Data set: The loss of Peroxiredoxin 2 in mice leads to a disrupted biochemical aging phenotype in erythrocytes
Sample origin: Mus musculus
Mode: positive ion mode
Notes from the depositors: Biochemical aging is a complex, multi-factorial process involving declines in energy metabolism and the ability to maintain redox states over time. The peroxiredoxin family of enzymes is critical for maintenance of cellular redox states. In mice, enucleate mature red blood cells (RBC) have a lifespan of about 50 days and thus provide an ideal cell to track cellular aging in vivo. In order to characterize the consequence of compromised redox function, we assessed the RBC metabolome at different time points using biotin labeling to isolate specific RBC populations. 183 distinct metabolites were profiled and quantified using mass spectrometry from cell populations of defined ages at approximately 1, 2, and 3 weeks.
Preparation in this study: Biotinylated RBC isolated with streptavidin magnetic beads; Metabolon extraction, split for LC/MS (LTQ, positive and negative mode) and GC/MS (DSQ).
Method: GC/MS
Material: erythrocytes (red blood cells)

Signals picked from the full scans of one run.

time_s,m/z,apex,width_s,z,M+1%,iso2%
620,149.1,6.9e4,2,-,-,-
620,117.0,2.2e5,2,1,9,-
620,74.2,1.3e5,2,-,-,-
620,285.3,1.2e5,1,1,25,-
620,132.1,7.8e4,2,-,-,-
620,131.0,9.4e4,4,-,-,-
620,116.8,8.1e4,2,-,-,-
621,245.3,7.5e4,1,-,-,-
624,72.3,9.5e4,2,-,-,-
624,156.0,1.1e5,1,-,-,-
625,327.2,1.8e5,1,1,32,19
625,405.3,9.7e4,1,-,-,-
626,131.3,7.7e4,1,-,-,-
627,149.0,1.8e5,1,-,-,-
627,281.1,1.1e5,6,-,-,-
627,264.1,1.3e5,1,-,-,-
627,265.2,1.0e5,1,-,-,-
628,148.2,9.0e4,6,-,-,-
628,204.6,7.7e4,2,-,-,-
628,133.1,8.3e4,2,-,-,-
628,192.7,8.3e4,4,-,-,-
628,191.3,6.5e4,3,-,-,-
629,206.4,1.2e5,2,-,-,-
630,429.3,9.9e4,1,-,-,-
630,428.3,1.9e5,1,-,-,-
630,518.3,1.6e5,1,1,51,-
630,520.4,6.6e4,2,-,-,-
631,188.2,2.4e5,2,-,-,-
631,217.2,2.0e5,1,1,21,-
631,518.1,1.3e5,1,-,-,-
631,189.2,1.1e5,1,-,-,-
631,191.2,1.1e5,2,-,-,-
631,100.1,8.8e4,2,-,-,-
631,72.3,2.9e5,2,-,-,-
632,205.0,7.1e4,1,-,-,-
633,209.2,9.6e4,5,-,-,-
633,96.1,8.2e4,2,-,-,-
633,215.3,1.0e5,2,-,-,-
633,230.0,9.2e4,1,-,-,-
633,70.1,7.2e4,2,-,-,-
633,291.3,3.4e5,1,1,26,19
633,130.2,3.2e5,1,-,-,-
633,71.7,2.9e5,2,-,-,-
633,243.2,2.6e5,1,-,-,-
633,143.1,2.1e5,1,-,-,-
633,145.7,2.1e5,2,-,-,-
633,317.2,1.9e5,1,-,-,-
633,208.2,1.7e5,2,-,-,-
633,200.1,1.7e5,1,-,-,-
633,144.5,1.5e5,2,-,-,-
633,100.9,1.5e5,1,-,-,-
633,89.1,1.5e5,1,-,-,-
633,220.2,1.4e5,1,-,-,-
633,319.2,1.4e5,1,-,-,-
633,104.0,1.3e5,1,-,-,-
633,157.2,1.3e5,1,-,-,-
633,345.2,1.3e5,1,-,-,-
633,115.9,1.2e5,2,-,-,-
633,187.9,1.2e5,2,-,-,-
633,155.1,1.2e5,1,-,-,-
633,102.2,1.2e5,1,-,-,-
633,113.1,1.2e5,1,-,-,-
633,169.2,1.1e5,1,-,-,-
633,361.3,1.1e5,1,1,22,-
633,304.2,1.0e5,2,-,-,-
633,230.3,1.0e5,2,-,-,-
633,142.2,9.2e4,1,-,-,-
633,69.1,9.0e4,2,-,-,-
633,175.1,9.0e4,1,-,-,-
633,303.1,8.8e4,1,-,-,-
633,393.2,8.6e4,1,-,-,-
633,115.2,8.5e4,2,-,-,-
633,318.2,8.4e4,1,-,-,-
633,332.2,8.0e4,1,-,-,-
633,244.1,7.7e4,1,-,-,-
633,156.1,7.4e4,1,-,-,-
633,347.3,6.9e4,1,-,-,-
634,200.9,3.4e5,1,-,-,-
634,215.8,3.0e5,1,-,-,-
634,216.4,2.7e5,2,-,-,-
634,221.2,2.6e5,1,1,20,12
634,116.3,2.4e5,2,-,-,-
634,188.4,2.3e5,1,-,-,-
634,146.1,2.3e5,2,-,-,-
634,59.1,2.2e5,2,-,-,-
634,132.3,2.0e5,1,-,-,-
634,145.2,1.7e5,2,-,-,-
634,128.1,1.6e5,1,-,-,-
634,156.3,1.5e5,2,-,-,-
634,290.8,1.2e5,1,-,-,-
634,187.0,1.2e5,1,-,-,-
634,271.2,1.1e5,1,1,17,22
634,177.1,1.1e5,2,-,-,-
634,242.6,1.1e5,2,-,-,-
634,55.1,9.9e4,1,-,-,-
634,265.3,9.8e4,1,-,-,-
634,233.2,8.4e4,1,-,-,-
634,232.4,8.3e4,1,-,-,-
634,99.1,7.3e4,1,-,-,-
634,331.2,6.9e4,1,-,-,-
634,159.2,6.8e4,1,-,-,-
634,101.4,6.5e4,1,-,-,-
636,104.0,2.9e5,1,-,-,-
636,77.0,2.4e5,1,-,-,-
636,65.1,1.7e5,2,-,-,-
636,119.1,1.5e5,2,-,-,-
636,79.1,1.3e5,1,-,-,-
636,89.1,1.1e5,2,-,-,-
636,56.2,1.0e5,2,-,-,-
636,103.1,8.9e4,2,-,-,-
636,70.1,7.1e4,2,-,-,-
636,245.3,6.8e4,2,-,-,-
636,78.1,2.9e5,1,-,-,-
636,55.1,2.2e5,1,-,-,-
636,71.0,2.1e5,1,-,-,-
636,69.3,1.5e5,1,-,-,-
636,134.1,1.3e5,1,-,-,-
636,65.2,1.3e5,2,-,-,-
636,89.6,1.2e5,1,-,-,-
636,119.2,1.0e5,2,-,-,-
636,85.2,8.4e4,1,-,-,-
636,106.1,7.0e4,1,-,-,-
637,117.0,1.4e5,2,-,-,-
637,131.9,8.7e4,2,-,-,-
638,205.2,3.3e5,1,-,-,-
638,129.2,2.7e5,2,-,-,-
638,72.1,2.3e5,2,-,-,-
638,148.1,1.9e5,2,-,-,-
638,203.2,1.6e5,2,-,-,-
638,145.6,1.0e5,1,-,-,-
638,284.3,1.0e5,1,-,-,-
638,245.1,1.0e5,1,-,-,-
638,221.2,9.7e4,1,-,-,-
638,142.9,9.5e4,1,-,-,-
638,128.5,9.1e4,1,-,-,-
638,59.0,9.0e4,1,-,-,-
638,301.2,8.5e4,1,-,-,-
638,243.3,8.0e4,1,-,-,-
638,142.1,6.7e4,1,-,-,-
638,389.0,6.7e4,1,-,-,-
639,188.2,3.3e5,1,-,-,-
639,117.0,2.5e5,1,-,-,-
639,133.0,2.2e5,1,-,-,-
639,206.2,2.0e5,1,-,-,-
639,285.2,1.8e5,1,-,-,-
639,103.1,1.8e5,1,1,13,-
639,286.3,1.7e5,1,1,32,-
639,149.1,1.5e5,1,1,18,-
639,146.5,1.2e5,2,-,-,-
639,116.2,1.2e5,1,-,-,-
639,231.1,1.1e5,1,-,-,-
639,175.2,1.0e5,1,-,-,-
639,171.1,9.7e4,1,-,-,-
639,230.2,9.4e4,1,-,-,-
639,155.2,8.3e4,1,-,-,-
639,118.2,8.0e4,1,-,-,-
639,259.2,7.4e4,2,-,-,-
639,131.2,6.9e4,2,-,-,-
639,89.1,6.8e4,1,-,-,-
639,157.3,6.8e4,1,-,-,-
639,246.2,6.7e4,1,-,-,-
639,101.1,8.3e4,1,-,-,-
639,283.2,7.0e4,1,-,-,-
642,299.2,7.2e4,2,-,-,-
643,193.2,7.0e4,1,-,-,-
643,333.2,2.1e5,1,-,-,-
643,189.2,1.4e5,2,-,-,-
643,217.2,1.2e5,2,-,-,-
643,191.3,1.1e5,1,-,-,-
643,254.2,8.1e4,1,1,30,-
643,188.2,6.7e4,2,-,-,-
643,154.0,3.1e5,2,-,-,-
643,96.2,8.0e4,1,-,-,-
643,177.2,6.7e4,1,-,-,-
644,154.3,1.9e5,2,-,-,-
644,318.3,3.4e5,1,-,-,-
644,129.0,1.5e5,1,-,-,-
644,319.4,1.3e5,2,1,28,9
644,214.3,1.3e5,1,-,-,-
644,228.2,1.3e5,1,-,-,-
644,218.2,1.0e5,2,1,17,-
644,201.4,8.7e4,1,-,-,-
644,69.0,8.6e4,2,-,-,-
644,186.3,8.6e4,1,-,-,-
644,57.1,8.5e4,1,-,-,-
644,70.1,8.2e4,1,-,-,-
644,227.4,7.1e4,1,-,-,-
644,230.2,3.3e5,1,1,18,-
644,72.3,2.5e5,1,-,-,-
644,173.2,2.0e5,1,-,-,-
644,59.1,1.8e5,1,-,-,-
644,200.1,1.7e5,1,-,-,-
644,130.2,1.7e5,1,-,-,-
644,100.1,1.6e5,1,-,-,-
644,155.2,1.3e5,2,-,-,-
644,146.1,1.3e5,2,-,-,-
644,88.1,1.3e5,1,-,-,-
644,157.1,1.3e5,1,-,-,-
644,115.1,1.0e5,1,-,-,-
644,117.0,9.7e4,2,-,-,-
644,84.1,9.2e4,1,-,-,-
644,71.2,7.6e4,1,-,-,-
644,102.1,7.4e4,1,-,-,-
644,114.2,6.8e4,2,-,-,-
644,151.5,6.7e4,1,-,-,-
644,315.7,6.6e4,2,-,-,-
644,131.0,1.2e5,1,-,-,-
644,86.2,9.1e4,2,-,-,-
645,206.4,1.1e5,2,-,-,-
645,95.8,6.7e4,1,-,-,-
646,189.2,2.7e5,1,-,-,-
646,129.0,8.9e4,2,-,-,-
646,204.1,8.2e4,2,-,-,-
646,191.1,3.0e5,1,-,-,-
646,72.3,1.8e5,1,-,-,-
646,192.1,9.7e4,1,-,-,-
646,190.3,9.0e4,1,-,-,-
646,205.2,7.9e4,5,-,-,-
646,217.3,7.4e4,1,-,-,-
646,103.1,6.8e4,3,-,-,-
647,209.2,9.7e4,2,1,15,-
647,148.2,8.0e4,2,-,-,-
647,205.9,7.4e4,3,-,-,-
647,243.1,6.7e4,1,-,-,-
648,217.2,7.5e4,1,-,-,-
649,148.2,7.8e4,3,-,-,-
650,218.2,2.6e5,1,-,-,-
650,219.2,7.8e4,2,-,-,-
650,217.2,1.1e5,2,-,-,-
651,146.2,6.6e4,2,-,-,-
652,206.5,8.3e4,3,-,-,-
652,96.1,7.1e4,3,-,-,-
652,191.1,1.0e5,3,-,-,-
653,146.5,1.0e5,3,-,-,-
653,299.2,1.0e5,1,1,31,-
653,117.0,6.9e4,2,-,-,-
654,72.4,9.5e4,3,-,-,-
657,299.3,7.9e4,2,-,-,-
657,204.3,6.9e4,2,-,-,-
657,191.1,6.7e4,2,-,-,-
657,217.1,2.4e5,1,-,-,-
658,148.1,1.2e5,2,-,-,-
659,221.2,2.6e5,2,-,-,-
659,393.3,9.9e4,1,-,-,-
659,318.3,9.1e4,1,-,-,-
659,265.2,9.1e4,1,-,-,-
659,222.2,8.9e4,1,-,-,-
659,257.3,7.9e4,1,-,-,-
659,360.9,7.4e4,2,-,-,-
660,71.1,3.1e5,1,-,-,-
660,116.1,2.9e5,1,-,-,-
660,230.2,2.6e5,1,-,-,-
660,157.2,2.4e5,1,1,16,-
660,233.2,2.2e5,1,1,18,10
660,317.1,2.1e5,1,-,-,-
660,101.1,2.1e5,2,-,-,-
660,55.1,2.0e5,1,-,-,-
660,345.2,2.0e5,1,1,35,-
660,232.2,2.0e5,1,-,-,-
660,115.1,2.0e5,1,-,-,-
660,118.0,2.0e5,1,-,-,-
660,199.5,2.0e5,1,-,-,-
660,127.0,2.0e5,1,-,-,-
660,271.3,1.9e5,1,1,16,18
660,128.1,1.9e5,1,-,-,-
660,119.0,1.9e5,1,-,-,-
660,89.1,1.8e5,1,-,-,-
660,113.0,1.8e5,1,-,-,-
660,303.3,1.7e5,1,-,-,-
660,132.0,1.7e5,2,-,-,-
660,242.3,1.6e5,1,-,-,-
660,169.3,1.6e5,1,-,-,-
660,175.1,1.4e5,2,-,-,-
660,159.1,1.4e5,1,-,-,-
660,142.3,1.3e5,2,-,-,-
660,144.2,1.3e5,2,-,-,-
660,304.2,1.3e5,1,-,-,-
660,177.0,1.3e5,1,-,-,-
660,214.1,1.2e5,1,-,-,-
660,69.2,1.1e5,1,-,-,-
660,185.1,1.1e5,1,-,-,-
660,290.1,1.1e5,1,-,-,-
660,331.1,1.0e5,1,-,-,-
660,155.1,1.0e5,1,-,-,-
660,141.2,1.0e5,2,-,-,-
660,347.3,9.3e4,1,-,-,-
660,58.0,9.2e4,2,-,-,-
660,186.4,8.7e4,2,-,-,-
660,84.5,8.4e4,2,-,-,-
660,435.5,8.3e4,1,-,-,-
660,111.1,8.1e4,1,-,-,-
660,436.2,7.9e4,1,-,-,-
660,70.1,7.7e4,1,-,-,-
660,170.1,7.7e4,1,-,-,-
660,57.1,7.5e4,1,-,-,-
660,278.2,6.8e4,2,-,-,-
660,99.1,6.7e4,2,-,-,-
660,241.0,6.6e4,1,-,-,-
660,54.2,6.5e4,1,-,-,-
660,77.0,1.3e5,3,-,-,-
660,81.1,1.1e5,2,-,-,-
660,102.0,1.1e5,1,-,-,-
660,114.4,8.8e4,1,-,-,-
660,187.8,8.7e4,2,-,-,-
660,100.3,6.9e4,2,-,-,-
662,146.3,8.6e4,2,-,-,-
663,221.1,7.3e4,2,-,-,-
663,205.2,2.0e5,1,-,-,-
663,190.3,1.0e5,1,-,-,-
663,203.3,9.7e4,2,-,-,-
663,148.3,7.9e4,3,-,-,-
663,103.1,7.7e4,2,-,-,-
663,188.0,7.4e4,1,-,-,-
663,191.2,3.0e5,1,1,15,20
663,206.1,1.5e5,3,-,-,-
663,74.2,1.1e5,2,-,-,-
663,280.9,9.5e4,2,-,-,-
664,217.2,9.2e4,2,-,-,-
665,281.1,1.3e5,4,1,26,-
666,146.3,8.1e4,2,-,-,-
666,299.1,8.2e4,1,-,-,-
667,191.2,1.1e5,4,-,-,-
667,217.2,2.3e5,1,1,18,11
668,209.2,1.1e5,1,-,-,-
668,146.7,1.7e5,2,-,-,-
668,96.0,9.0e4,2,-,-,-
669,206.4,1.4e5,2,-,-,-
670,204.6,6.6e4,2,-,-,-
670,281.3,6.5e4,2,-,-,-
670,76.1,7.0e4,1,-,-,-
671,132.8,7.0e4,2,-,-,-
671,206.0,7.0e4,3,-,-,-
672,294.2,1.3e5,1,-,-,-
672,77.0,9.0e4,3,-,-,-
673,353.3,1.4e5,1,-,-,-
673,368.2,1.2e5,1,-,-,-
673,354.2,6.8e4,1,-,-,-
673,133.1,8.0e4,3,-,-,-
675,299.1,9.2e4,3,-,-,-
675,221.3,8.0e4,1,-,-,-
675,204.3,7.9e4,2,-,-,-
675,149.1,7.9e4,2,-,-,-
676,320.2,2.2e5,1,1,35,13
676,148.1,9.5e4,3,-,-,-
676,217.2,8.1e4,1,-,-,-
676,191.1,1.1e5,2,-,-,-
677,146.6,1.2e5,2,-,-,-
677,96.1,9.5e4,6,-,-,-
678,76.9,1.2e5,3,-,-,-
678,299.2,7.4e4,1,-,-,-
679,96.2,7.6e4,2,-,-,-
680,75.3,1.1e5,2,-,-,-
681,209.2,1.0e5,2,-,-,-
681,312.1,3.0e5,2,-,-,-
681,115.2,1.3e5,1,-,-,-
681,285.4,1.2e5,1,-,-,-
681,269.3,1.2e5,1,1,28,17
681,61.2,1.1e5,2,-,-,-
681,97.1,1.0e5,1,-,-,-
681,54.1,9.1e4,1,-,-,-
681,95.3,9.0e4,2,-,-,-
681,316.3,8.3e4,1,-,-,-
681,149.2,8.0e4,2,-,-,-
681,185.1,6.8e4,1,-,-,-
681,69.1,2.6e5,1,-,-,-
681,312.4,2.1e5,1,-,-,-
681,71.1,1.9e5,1,-,-,-
681,76.0,1.8e5,2,-,-,-
681,68.4,1.7e5,1,-,-,-
681,133.1,1.6e5,1,-,-,-
681,201.1,1.4e5,1,-,-,-
681,144.2,1.1e5,1,-,-,-
681,143.2,1.1e5,1,-,-,-
681,56.1,1.0e5,1,-,-,-
681,58.0,9.8e4,1,-,-,-
681,81.1,9.7e4,1,-,-,-
681,134.2,9.2e4,1,-,-,-
681,159.1,8.7e4,1,1,19,-
681,84.2,8.6e4,1,-,-,-
681,67.2,8.2e4,1,-,-,-
681,328.2,7.4e4,1,-,-,-
681,59.0,7.1e4,1,-,-,-
681,171.1,6.5e4,1,-,-,-
682,57.2,2.4e5,1,-,-,-
682,72.2,2.0e5,2,-,-,-
682,299.2,1.3e5,2,-,-,-
682,83.2,1.2e5,1,-,-,-
682,128.2,1.0e5,1,-,-,-
682,191.1,1.4e5,1,-,-,-
682,203.9,8.5e4,2,-,-,-
682,320.2,8.1e4,1,-,-,-
682,221.0,6.7e4,1,-,-,-
684,72.0,6.9e4,2,-,-,-
684,204.2,2.7e5,1,1,18,25
684,217.2,1.7e5,1,1,22,-
685,72.6,2.3e5,3,-,-,-
685,66.0,6.9e4,1,-,-,-
686,281.3,6.5e4,2,-,-,-
687,206.4,1.0e5,2,-,-,-
689,132.8,6.7e4,2,-,-,-
